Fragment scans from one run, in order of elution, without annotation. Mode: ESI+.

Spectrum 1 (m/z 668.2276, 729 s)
226.9542 43
380.2486 44
409.2697 54
438.2909 75
467.3086 51
496.3344 60
525.3582 52
621.4148 50
648.4399 39
648.6886 44
665.9555 64
666.2048 100
666.4604 99
666.7097 45

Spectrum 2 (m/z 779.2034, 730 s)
99.0873 5
117.0971 7
175.1387 5
409.2669 5
431.2797 6
438.2889 5
460.3033 7
467.3115 8
489.3239 6
496.3299 6
505.3339 5
723.4866 5
759.5173 5
779.2031 100

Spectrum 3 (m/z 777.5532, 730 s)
117.0960 72
175.1373 62
186.1279 57
409.2697 50
431.2851 54
438.2928 81
447.2869 53
460.3035 54
467.3063 58
489.3252 75
518.3443 56
774.1933 72
774.5271 100
774.8622 91

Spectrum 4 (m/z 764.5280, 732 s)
409.2690 8
438.2934 7
447.2932 6
467.3168 7
496.3320 7
496.8328 8
525.3575 7
737.5020 7
744.8481 47
745.1814 67
745.5126 33
745.8502 14
760.8610 11
764.5262 100

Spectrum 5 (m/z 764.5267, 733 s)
380.2565 8
409.2682 9
409.7701 8
438.2890 14
496.3287 8
554.3815 9
679.4615 7
744.8478 57
745.1797 56
745.5142 39
745.8443 14
746.1801 14
760.8528 12
764.5250 100

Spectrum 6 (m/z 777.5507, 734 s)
99.0893 46
115.0809 32
117.0966 96
175.1402 57
380.2482 39
433.2782 43
489.3251 33
547.3685 34
547.8697 45
621.4158 55
759.8591 42
774.2002 72
774.5316 100
775.1973 50

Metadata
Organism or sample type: Mus musculus
MS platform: impact
Study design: Fecal metabolomics of mice infected with Trypanosoma cruzi (Chagas disease model) compared with uninfected mice. Feces were collected repeatedly from before infection up to 90 days post-infection.
Latitude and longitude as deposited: 32.84 N, 117.26 W
Method: LC-MS C18 positive ESI, maXis Impact
Health: Chagas disease (infected)
Treatment: Trypanosoma cruzi infection (CL+Luc)
Time: day 10 post-infection
Material: feces
Infection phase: post
Extract: 50% methanol
Tags: Chagas, fecal, Trypanosoma cruzi
